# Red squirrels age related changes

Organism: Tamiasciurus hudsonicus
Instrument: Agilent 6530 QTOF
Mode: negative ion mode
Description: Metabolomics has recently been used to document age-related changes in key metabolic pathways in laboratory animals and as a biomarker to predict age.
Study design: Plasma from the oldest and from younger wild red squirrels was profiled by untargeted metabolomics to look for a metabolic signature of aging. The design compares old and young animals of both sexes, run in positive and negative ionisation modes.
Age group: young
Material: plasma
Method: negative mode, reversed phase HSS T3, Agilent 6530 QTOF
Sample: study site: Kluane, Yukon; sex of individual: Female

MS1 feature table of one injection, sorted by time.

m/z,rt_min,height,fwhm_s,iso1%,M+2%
242.941,4.08,1.2e3,11,-,-
321.075,4.09,2.0e3,6,-,-
307.042,4.10,1.4e3,10,-,-
331.103,4.11,1.9e3,6,20,-
307.047,4.11,1.1e3,5,-,-
197.022,4.14,1.3e3,17,-,-
137.025,4.17,1.7e3,5,-,-
215.032,4.17,1.7e3,27,-,-
190.054,4.18,6.8e3,7,10,-
186.055,4.20,1.2e3,6,-,-
102.956,4.21,1.5e3,28,-,-
245.130,4.21,1.1e3,5,-,-
164.931,4.25,1.5e3,22,-,-
242.944,4.25,1.2e3,10,-,-
190.928,4.29,1.5e3,46,-,-
207.930,4.32,1.2e3,51,-,-
222.077,4.34,2.2e3,8,-,-
158.082,4.38,3.6e3,7,-,-
207.051,4.40,1.5e3,73,-,-
164.836,4.46,2.0e3,11,-,-
281.100,4.47,4.1e3,7,13,-
189.012,4.47,2.1e3,10,-,-
254.928,4.47,1.8e3,7,-,-
256.934,4.47,1.1e3,4,-,-
145.043,4.48,2.5e3,5,-,-
259.011,4.48,2.2e3,8,-,-
265.031,4.48,1.4e3,11,-,-
187.014,4.49,5.5e3,10,-,-
190.928,4.57,1.5e3,23,-,-
205.839,4.59,2.6e3,89,-,-
207.836,4.60,2.2e3,57,-,-
259.129,4.71,3.4e3,6,24,-
131.071,4.72,2.4e3,5,-,-
164.930,4.73,1.5e3,14,-,-
244.001,4.74,1.7e3,5,-,-
242.942,4.74,1.2e3,7,-,-
182.045,4.77,1.9e3,5,-,-
138.056,4.78,3.2e3,6,-,-
164.933,4.78,1.3e3,4,-,-
164.928,4.82,1.5e3,4,-,-
158.083,4.87,1.3e3,7,-,-
187.014,4.88,6.9e3,11,-,-
256.928,4.88,1.7e3,7,-,-
254.928,4.88,2.6e3,7,-,-
259.013,4.88,2.6e3,11,-,-
157.049,4.88,1.3e3,6,-,-
349.089,4.88,1.2e3,8,-,-
113.059,4.88,1.2e3,8,-,-
289.897,4.89,2.8e3,7,-,-
291.893,4.89,2.4e3,8,-,-
189.011,4.89,2.2e3,10,-,-
265.030,4.89,1.6e3,11,-,-
349.909,4.89,1.2e3,6,-,-
214.029,4.91,1.9e3,6,-,-
330.096,4.92,3.6e3,6,-,-
257.819,4.92,3.4e3,15,-,-
246.038,4.92,3.4e3,7,-,-
259.817,4.92,1.4e3,14,-,-
308.111,4.92,1.2e3,7,-,-
236.009,4.93,2.4e3,5,-,-
557.260,4.93,5.6e3,5,31,-
255.822,4.93,3.6e3,16,-,-
134.060,4.93,1.2e3,7,-,-
164.835,4.96,2.5e3,11,-,-
165.020,4.96,1.8e3,7,-,-
189.075,4.98,1.7e3,6,-,-
175.062,4.99,1.9e3,8,-,-
153.018,5.02,1.1e3,8,-,-
121.030,5.07,2.0e3,5,-,-
151.039,5.09,1.4e3,6,-,-
242.944,5.13,1.4e3,22,-,-
137.024,5.17,3.8e3,5,-,-
215.033,5.17,1.4e3,25,-,-
293.114,5.17,1.3e3,6,-,-
805.210,5.23,1.7e3,6,39,49
815.239,5.24,3.7e3,6,35,13
769.234,5.24,2.4e3,6,45,-
257.071,5.26,1.7e3,6,-,-
197.026,5.35,1.1e3,11,-,-
261.103,5.36,4.9e3,5,15,-
259.111,5.36,1.7e3,5,-,-
151.040,5.37,2.0e3,5,-,-
164.929,5.37,1.5e3,26,-,-
555.245,5.38,1.5e3,4,29,-
107.050,5.39,1.3e3,5,-,-
180.971,5.41,1.5e3,8,-,-
230.103,5.44,1.1e3,6,-,-
273.011,5.45,2.4e3,7,-,-
201.077,5.45,1.8e3,4,-,-
262.910,5.46,4.3e3,7,-,-
264.907,5.46,2.7e3,6,-,-
359.036,5.46,2.6e3,4,-,-
226.933,5.46,1.4e3,4,-,-
222.015,5.46,1.4e3,10,-,-
347.116,5.46,1.1e3,6,-,-
266.996,5.47,3.5e3,6,17,-
261.902,5.47,3.2e3,7,-,-
263.902,5.47,2.3e3,5,-,-
164.835,5.47,1.9e3,11,-,-
256.967,5.47,1.7e3,5,-,-
